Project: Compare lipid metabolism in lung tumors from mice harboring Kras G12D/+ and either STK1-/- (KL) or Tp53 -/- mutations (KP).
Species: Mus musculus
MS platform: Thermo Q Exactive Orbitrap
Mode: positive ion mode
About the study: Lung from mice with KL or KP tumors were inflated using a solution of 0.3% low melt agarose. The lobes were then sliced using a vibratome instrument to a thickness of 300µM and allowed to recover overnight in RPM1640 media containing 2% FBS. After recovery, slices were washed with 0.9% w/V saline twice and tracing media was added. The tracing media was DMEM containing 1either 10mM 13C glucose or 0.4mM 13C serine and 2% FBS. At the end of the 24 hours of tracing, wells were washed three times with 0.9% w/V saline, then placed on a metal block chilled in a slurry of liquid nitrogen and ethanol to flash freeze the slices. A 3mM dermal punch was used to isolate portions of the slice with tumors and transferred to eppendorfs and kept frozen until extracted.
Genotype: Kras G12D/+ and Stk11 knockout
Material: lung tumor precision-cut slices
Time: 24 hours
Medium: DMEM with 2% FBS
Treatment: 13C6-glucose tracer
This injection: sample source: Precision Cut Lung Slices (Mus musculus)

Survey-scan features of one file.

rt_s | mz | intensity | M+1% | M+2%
437 | 573.365 | 9.5e5 | 29 | -
437 | 403.320 | 2.7e6 | 30 | -
437 | 608.392 | 1.3e6 | 31 | -
437 | 604.344 | 9.3e5 | 31 | 24
440 | 508.379 | 5.1e6 | - | -
440 | 526.313 | 4.6e6 | 27 | -
440 | 506.372 | 4.0e6 | - | -
440 | 504.365 | 2.9e6 | - | -
440 | 404.316 | 2.8e6 | 26 | -
440 | 503.361 | 2.1e6 | - | -
440 | 479.332 | 9.2e5 | - | -
440 | 507.375 | 7.8e6 | - | -
440 | 513.396 | 7.3e6 | 17 | -
440 | 505.369 | 4.3e6 | - | -
440 | 515.403 | 2.4e6 | - | -
441 | 322.274 | 2.0e6 | 22 | -
442 | 478.329 | 2.2e6 | - | -
442 | 515.313 | 1.3e6 | - | -
443 | 546.355 | 3.7e6 | 35 | 10
443 | 322.274 | 2.1e6 | 21 | -
443 | 370.331 | 2.0e6 | 31 | -
443 | 525.365 | 4.7e6 | 24 | -
443 | 521.331 | 4.5e6 | 27 | 5
443 | 534.295 | 4.5e6 | 26 | 7
443 | 528.308 | 4.0e6 | 30 | 10
443 | 319.284 | 2.0e6 | 17 | -
444 | 315.174 | 2.3e6 | 23 | -
445 | 475.297 | 2.1e6 | 30 | 17
445 | 513.318 | 1.1e6 | 26 | -
445 | 495.309 | 9.3e5 | - | -
445 | 492.325 | 8.9e5 | 37 | -
446 | 336.326 | 7.1e6 | 25 | 4
446 | 444.368 | 1.4e6 | 34 | 25
446 | 622.407 | 5.7e6 | 35 | 7
446 | 436.282 | 1.9e6 | 27 | -
446 | 555.388 | 1.5e6 | 31 | -
446 | 469.343 | 9.1e5 | 30 | -
447 | 285.242 | 1.5e6 | 22 | -
447 | 288.252 | 9.6e5 | 18 | -
447 | 476.275 | 4.1e6 | 22 | -
447 | 506.360 | 1.1e6 | 26 | -
447 | 680.449 | 1.0e6 | 41 | 27
449 | 480.308 | 5.1e6 | 27 | 5
449 | 409.331 | 3.4e6 | 26 | 4
449 | 504.308 | 1.8e6 | 31 | 7
449 | 408.323 | 2.8e6 | - | -
449 | 308.294 | 9.2e5 | 20 | -
449 | 423.346 | 9.2e5 | 30 | -
449 | 326.305 | 8.6e5 | 18 | -
450 | 309.349 | 2.4e6 | 23 | -
450 | 302.305 | 8.2e6 | 20 | 3
451 | 275.258 | 1.5e6 | 17 | -
451 | 371.326 | 9.0e5 | - | -
452 | 433.331 | 2.8e6 | 31 | -
452 | 636.423 | 2.2e6 | - | -
452 | 473.324 | 9.6e5 | 30 | -
452 | 360.362 | 3.8e6 | 26 | -
452 | 415.320 | 9.3e5 | 30 | -
453 | 462.298 | 1.6e6 | 25 | -
453 | 430.331 | 1.1e6 | 29 | -
454 | 374.303 | 6.6e6 | 24 | 3
454 | 411.369 | 3.0e6 | 25 | -
454 | 335.294 | 2.0e6 | 21 | -
454 | 572.371 | 1.6e6 | 33 | 12
454 | 709.515 | 1.2e6 | - | -
454 | 705.502 | 9.3e5 | - | -
454 | 710.518 | 9.2e5 | - | -
455 | 694.465 | 3.6e6 | 37 | 19
455 | 537.405 | 1.7e6 | 36 | -
455 | 539.412 | 1.4e6 | - | -
455 | 697.475 | 1.3e6 | 53 | 70
455 | 711.522 | 1.3e6 | 63 | 91
455 | 707.508 | 1.1e6 | - | -
455 | 340.321 | 2.2e6 | 19 | -
455 | 533.392 | 1.0e6 | - | -
456 | 515.387 | 4.9e6 | 29 | 4
456 | 547.347 | 3.2e6 | 25 | 10
456 | 651.484 | 2.0e6 | 62 | -
456 | 657.503 | 1.7e6 | 32 | 68
456 | 649.477 | 1.7e6 | 65 | -
456 | 535.399 | 1.5e6 | 46 | -
456 | 647.471 | 1.1e6 | - | -
456 | 560.311 | 9.6e5 | 30 | -
456 | 638.439 | 2.5e6 | 33 | 16
456 | 653.490 | 2.3e6 | 50 | 92
456 | 641.450 | 1.6e6 | 46 | -
456 | 648.474 | 9.5e5 | - | -
457 | 435.347 | 4.4e6 | 28 | 5
457 | 477.394 | 2.5e6 | 28 | -
457 | 414.358 | 1.7e6 | 28 | -
457 | 381.315 | 2.1e6 | 26 | -
457 | 449.362 | 8.8e5 | 31 | -
458 | 379.238 | 1.9e6 | 29 | -
458 | 371.331 | 1.2e6 | 27 | -
458 | 250.086 | 9.3e5 | - | -
458 | 413.341 | 1.0e6 | 32 | -
460 | 457.329 | 9.4e6 | 30 | 5
460 | 688.499 | 2.2e6 | 48 | 12
461 | 667.496 | 2.2e6 | - | -
461 | 661.476 | 2.0e6 | - | -
461 | 693.455 | 1.7e6 | 35 | -
461 | 530.324 | 1.7e6 | 27 | -
461 | 662.479 | 1.7e6 | - | -
461 | 659.469 | 1.4e6 | - | -
461 | 657.462 | 1.1e6 | - | -
461 | 511.359 | 1.0e6 | - | -
461 | 286.310 | 8.7e6 | 19 | 11
461 | 403.305 | 7.7e6 | 22 | 3
461 | 483.318 | 3.9e6 | 20 | 12
461 | 653.449 | 3.5e6 | 39 | 26
461 | 663.482 | 2.7e6 | 58 | 107
461 | 717.491 | 2.0e6 | 58 | 89
461 | 452.373 | 1.9e6 | 29 | 22
461 | 670.506 | 1.7e6 | 60 | 61
461 | 344.262 | 1.7e6 | - | -
461 | 668.499 | 1.7e6 | - | -
461 | 669.502 | 1.6e6 | - | -
461 | 660.472 | 1.6e6 | - | -
461 | 522.320 | 1.0e6 | 26 | -
461 | 441.261 | 1.0e6 | 27 | -
461 | 724.514 | 9.2e5 | 72 | 75
462 | 502.291 | 4.4e6 | 26 | 5
462 | 532.337 | 2.3e6 | 27 | -
462 | 707.457 | 2.2e6 | 46 | 29
462 | 473.340 | 1.9e6 | 27 | -
462 | 521.332 | 1.8e6 | - | -
462 | 343.295 | 1.5e6 | - | -
462 | 462.354 | 1.1e6 | 23 | -
462 | 658.466 | 1.1e6 | - | -
462 | 716.487 | 1.1e6 | - | -
462 | 714.481 | 1.0e6 | - | -
462 | 548.371 | 9.8e5 | 44 | -
462 | 713.477 | 9.7e5 | - | -
462 | 332.279 | 2.9e6 | 17 | -
462 | 721.504 | 1.5e6 | 68 | 74
462 | 715.484 | 1.4e6 | - | -
462 | 566.382 | 1.1e6 | 31 | -
463 | 351.251 | 8.9e6 | 19 | 3
463 | 329.269 | 5.9e6 | 19 | 4
463 | 354.260 | 4.7e6 | 15 | -
463 | 311.258 | 2.4e6 | 21 | -
463 | 355.252 | 1.0e6 | - | -
463 | 314.268 | 9.9e5 | 18 | -
463 | 594.376 | 8.7e5 | 33 | -
463 | 672.421 | 3.1e6 | 33 | 9
463 | 634.406 | 1.1e6 | 35 | -
463 | 371.326 | 9.0e5 | - | -
464 | 429.318 | 1.9e6 | 24 | -
464 | 434.339 | 1.5e6 | - | -
464 | 427.245 | 1.4e6 | - | -
464 | 456.321 | 1.4e6 | - | -
464 | 536.335 | 1.3e6 | 30 | -
464 | 405.263 | 1.2e6 | 30 | -
465 | 580.397 | 1.6e6 | 29 | -
465 | 507.272 | 4.1e6 | 25 | 5
465 | 594.353 | 1.6e6 | 32 | -
465 | 357.240 | 8.9e5 | 21 | -
466 | 485.289 | 6.8e6 | 31 | 5
466 | 572.371 | 4.1e6 | 33 | 10
466 | 502.318 | 3.2e6 | 34 | -
466 | 317.247 | 1.7e6 | 22 | -
466 | 388.302 | 5.4e6 | 19 | -
466 | 366.320 | 3.5e6 | 18 | -
466 | 385.292 | 2.4e6 | 20 | 8
466 | 269.247 | 1.1e6 | 17 | -
466 | 575.381 | 8.8e5 | 32 | 19
467 | 363.310 | 1.6e6 | 21 | 9
467 | 301.211 | 1.5e6 | 16 | 9
468 | 454.277 | 9.0e5 | - | -
468 | 389.268 | 1.8e6 | 26 | -
469 | 537.368 | 6.0e6 | 27 | 5
469 | 532.337 | 2.2e6 | 27 | -
469 | 520.316 | 1.3e6 | 25 | -
469 | 513.365 | 1.1e6 | 21 | -
469 | 514.380 | 1.0e6 | - | -
469 | 507.352 | 9.3e5 | - | -
470 | 485.369 | 4.1e6 | 19 | 5
470 | 495.404 | 1.2e6 | 33 | -
470 | 497.410 | 1.0e6 | 34 | -
471 | 556.397 | 2.6e6 | 31 | 6
471 | 530.324 | 5.5e6 | 30 | -
471 | 532.365 | 1.1e6 | 25 | -
472 | 327.232 | 2.6e6 | 25 | -
472 | 514.355 | 1.2e6 | - | -
472 | 584.473 | 9.9e5 | 34 | -
473 | 333.300 | 8.7e5 | 25 | -
474 | 548.371 | 3.7e6 | 28 | 8
474 | 350.326 | 9.1e5 | - | -
475 | 473.340 | 7.9e6 | 25 | 3
475 | 468.308 | 1.0e6 | 25 | -
476 | 443.323 | 2.4e6 | 19 | 4
476 | 441.307 | 1.5e6 | 16 | -
476 | 341.247 | 9.3e5 | 24 | -
476 | 460.280 | 8.2e6 | 24 | 3
476 | 403.284 | 1.8e6 | 28 | -
476 | 355.283 | 1.6e6 | 21 | -
477 | 462.295 | 1.6e6 | 23 | -
477 | 263.237 | 1.3e6 | 20 | -
477 | 406.294 | 1.0e6 | 24 | -
477 | 337.274 | 9.9e5 | 21 | -
478 | 379.284 | 2.3e6 | 25 | 4
478 | 305.247 | 9.0e5 | 22 | -
478 | 401.266 | 1.3e6 | 27 | -
478 | 377.266 | 1.2e6 | 23 | -
479 | 327.227 | 3.0e6 | 17 | -
479 | 540.447 | 1.1e6 | 31 | -
480 | 378.334 | 8.6e5 | 23 | -
480 | 506.361 | 2.0e6 | 30 | -
481 | 620.410 | 1.3e6 | 36 | -
482 | 530.358 | 1.9e6 | 28 | -
483 | 508.377 | 7.6e6 | 30 | 5
484 | 549.363 | 8.7e5 | 27 | 12
485 | 546.353 | 8.4e6 | 27 | 5
486 | 527.381 | 6.1e6 | 24 | 10
487 | 697.361 | 4.8e6 | 32 | 9
487 | 1290.630 | 4.2e6 | 72 | 28
487 | 1295.585 | 1.7e6 | 73 | 32
487 | 972.480 | 1.7e6 | 122 | -
487 | 675.261 | 1.6e6 | 31 | 6
487 | 581.243 | 1.1e6 | 33 | -
487 | 974.958 | 1.0e6 | 97 | -
487 | 669.331 | 1.0e6 | 38 | 12
487 | 1273.603 | 9.5e5 | 87 | 32
488 | 696.353 | 4.3e6 | - | -
488 | 947.554 | 2.2e6 | 55 | 19
490 | 678.471 | 1.7e6 | 34 | 11
491 | 608.393 | 1.6e6 | 32 | 7
492 | 622.409 | 3.4e6 | 32 | 8
492 | 504.307 | 1.0e6 | 28 | -
494 | 676.455 | 1.1e6 | 41 | -
497 | 580.360 | 1.2e6 | 28 | 9
499 | 1050.744 | 4.0e6 | 48 | 23
499 | 562.326 | 3.6e6 | 28 | 6
499 | 539.421 | 1.5e6 | - | -
499 | 541.427 | 1.3e6 | 35 | -
499 | 537.414 | 1.2e6 | - | -
499 | 549.362 | 5.3e6 | 24 | 12
499 | 1069.716 | 2.6e6 | 60 | 29
499 | 583.419 | 1.4e6 | 29 | 7
499 | 538.417 | 1.1e6 | - | -
499 | 536.411 | 1.1e6 | - | -
503 | 1005.688 | 8.9e5 | 57 | 22
503 | 598.489 | 8.7e5 | 37 | 9
504 | 703.539 | 1.1e6 | 36 | 18
505 | 963.642 | 5.2e6 | 50 | 17
505 | 680.450 | 4.7e6 | 37 | 8
505 | 504.306 | 4.0e6 | 27 | 5
505 | 985.624 | 1.2e6 | 58 | 21
506 | 523.325 | 2.3e6 | 26 | -
510 | 550.388 | 3.4e6 | 34 | 10
514 | 543.419 | 2.0e6 | 31 | 5
516 | 678.471 | 2.6e6 | 39 | 13
527 | 830.554 | 2.2e6 | 42 | -
527 | 508.377 | 6.1e6 | 30 | -
527 | 565.400 | 1.1e6 | 28 | 6
528 | 538.387 | 3.4e6 | 31 | 6
528 | 508.412 | 3.5e6 | 31 | -
528 | 628.194 | 9.2e5 | 45 | 28
529 | 576.402 | 8.6e5 | 31 | 8
529 | 513.402 | 9.6e5 | 25 | 26
530 | 796.512 | 9.4e5 | 44 | -
533 | 501.372 | 1.3e6 | 27 | 5
539 | 629.509 | 1.8e6 | 34 | 8
540 | 828.539 | 1.1e6 | 48 | -
549 | 655.585 | 8.0e6 | 44 | 10
556 | 552.402 | 3.2e6 | 32 | 14
558 | 790.559 | 5.5e6 | 43 | 12
559 | 812.543 | 9.8e5 | 48 | -
564 | 761.497 | 8.9e5 | 43 | 10
564 | 578.418 | 1.3e6 | 33 | 12
565 | 774.528 | 9.1e5 | 49 | 9
567 | 619.614 | 4.4e6 | 43 | 8
570 | 635.497 | 9.4e5 | 37 | 9
571 | 788.544 | 6.3e6 | 46 | -
571 | 595.504 | 1.7e6 | 36 | 8
572 | 508.436 | 1.6e6 | 31 | 22
573 | 702.214 | 9.5e5 | 55 | 41
576 | 557.209 | 3.0e6 | 20 | 4
579 | 838.559 | 1.1e6 | 48 | -
581 | 604.433 | 1.1e6 | 39 | 13
581 | 1223.991 | 1.1e6 | 88 | 41
581 | 1073.923 | 2.3e6 | 80 | 31
582 | 953.757 | 1.0e6 | 65 | 23
582 | 622.444 | 1.4e6 | 35 | 12
584 | 671.645 | 1.2e6 | 44 | 11
585 | 538.423 | 1.5e6 | 31 | 5
587 | 814.559 | 1.5e6 | 47 | -
589 | 803.543 | 6.9e6 | 55 | 15
590 | 798.587 | 1.4e6 | 54 | 11
590 | 606.476 | 6.0e6 | 33 | 6
590 | 628.458 | 8.9e5 | 31 | -
595 | 673.589 | 1.5e6 | 51 | -
595 | 580.434 | 1.4e6 | 33 | 13
597 | 746.532 | 6.6e6 | 44 | -
600 | 576.465 | 1.7e6 | 32 | 5
601 | 606.449 | 1.3e6 | 38 | 11
601 | 818.590 | 1.0e6 | 50 | 15
603 | 620.491 | 1.9e6 | 32 | 6
604 | 823.490 | 1.1e6 | 56 | 18
604 | 858.527 | 8.7e5 | 59 | 20
605 | 510.451 | 3.5e6 | 34 | 22
606 | 657.234 | 2.3e6 | 27 | 7
606 | 862.624 | 1.3e6 | 54 | 16
607 | 524.466 | 1.0e6 | - | -
607 | 580.433 | 9.2e6 | 34 | 14
607 | 521.456 | 5.0e6 | 35 | 7
607 | 710.496 | 1.2e6 | 36 | -
607 | 715.451 | 9.3e5 | 41 | -
607 | 693.469 | 9.2e5 | 38 | -
608 | 583.443 | 1.0e6 | - | -
610 | 694.501 | 2.3e6 | 38 | 13
610 | 697.511 | 1.7e6 | 36 | 12
611 | 623.644 | 1.2e6 | 45 | -
612 | 668.634 | 2.7e6 | 50 | -
612 | 775.490 | 1.7e6 | 48 | 13
612 | 810.527 | 1.4e6 | 52 | 49
612 | 772.548 | 8.4e6 | - | -
612 | 749.542 | 3.4e6 | 43 | -
612 | 822.564 | 2.4e6 | 54 | 11
612 | 876.792 | 1.2e6 | - | -
612 | 793.500 | 9.9e5 | 43 | -
613 | 948.801 | 5.4e6 | - | -
613 | 925.805 | 3.8e6 | 42 | -
613 | 950.810 | 1.6e6 | - | -
613 | 920.770 | 1.3e6 | - | -
613 | 951.811 | 2.4e6 | 56 | -
613 | 752.507 | 1.4e6 | 45 | -
613 | 609.458 | 1.3e6 | 48 | 29
614 | 928.814 | 3.5e6 | - | -
614 | 814.558 | 2.1e6 | 45 | -
614 | 923.780 | 1.8e6 | - | -
614 | 816.574 | 1.7e6 | 45 | -
614 | 931.794 | 1.2e6 | 35 | 47
614 | 895.757 | 9.3e5 | - | -
614 | 975.820 | 8.6e5 | 36 | -
614 | 889.498 | 3.8e6 | 60 | -
614 | 774.564 | 3.5e6 | 44 | -
614 | 545.456 | 2.6e6 | 36 | -
614 | 880.775 | 2.3e6 | - | -
614 | 722.532 | 1.7e6 | 43 | 12
615 | 820.547 | 4.0e6 | 51 | -
615 | 649.660 | 1.4e6 | 38 | -
617 | 595.471 | 1.1e6 | 43 | -
617 | 841.641 | 1.1e6 | 58 | -
617 | 741.466 | 9.8e5 | 43 | -
618 | 550.481 | 1.5e6 | 39 | -
620 | 796.547 | 5.4e6 | 47 | -
620 | 736.511 | 3.7e6 | 46 | 11
620 | 719.484 | 2.9e6 | 42 | 8
620 | 887.552 | 1.7e6 | 43 | 27
620 | 831.495 | 8.4e6 | 52 | 14
620 | 855.525 | 2.9e6 | 45 | 9
620 | 890.562 | 2.6e6 | 49 | -
620 | 571.471 | 1.4e6 | 39 | -
620 | 837.516 | 1.0e6 | 47 | -
621 | 873.535 | 1.3e6 | - | -
621 | 536.467 | 2.1e6 | 41 | 13
622 | 825.506 | 8.4e6 | 50 | 14
622 | 860.543 | 6.0e6 | 48 | 15
622 | 843.517 | 4.0e6 | 54 | -
622 | 661.512 | 1.3e6 | 60 | 103
622 | 650.475 | 4.6e6 | 38 | 17
622 | 653.485 | 4.6e6 | 35 | 22
622 | 807.495 | 2.6e6 | 57 | 14
622 | 831.525 | 1.2e6 | 49 | -
622 | 659.505 | 1.0e6 | - | -
622 | 665.525 | 1.0e6 | 58 | 64
623 | 752.507 | 2.2e6 | - | -
623 | 590.479 | 1.8e6 | 35 | -
623 | 865.498 | 1.5e6 | 61 | -
623 | 750.565 | 1.4e6 | 27 | -
623 | 836.543 | 8.5e6 | 50 | -
623 | 783.495 | 5.4e6 | 50 | 14
623 | 753.574 | 1.7e6 | 32 | 19
623 | 869.588 | 1.3e6 | 44 | 79
623 | 842.563 | 1.0e6 | 41 | -
624 | 819.517 | 6.8e6 | 48 | 12
624 | 841.498 | 2.5e6 | 51 | -
624 | 756.517 | 2.4e6 | 42 | -
624 | 988.941 | 1.9e6 | 73 | 29
624 | 807.525 | 1.6e6 | 43 | 15
624 | 867.582 | 1.0e6 | 74 | -
624 | 865.576 | 8.7e5 | 51 | -
624 | 857.548 | 1.1e6 | 47 | 36
624 | 992.739 | 9.4e5 | 65 | 24
625 | 547.519 | 3.8e6 | 37 | -
625 | 771.517 | 1.5e6 | - | -
625 | 788.544 | 1.4e6 | 47 | -
625 | 535.472 | 9.5e5 | 30 | -
626 | 753.507 | 3.2e6 | 45 | 17
626 | 793.500 | 1.7e6 | 45 | -
626 | 621.487 | 3.1e6 | 46 | -
626 | 810.527 | 2.5e6 | 48 | -
626 | 776.580 | 2.2e6 | 36 | -
626 | 735.495 | 1.9e6 | 31 | -
627 | 540.503 | 4.8e6 | 31 | 7
627 | 729.543 | 9.3e5 | 42 | -
627 | 767.483 | 3.3e6 | 43 | -
627 | 934.640 | 1.2e6 | 62 | -
628 | 632.464 | 3.8e6 | 39 | 10
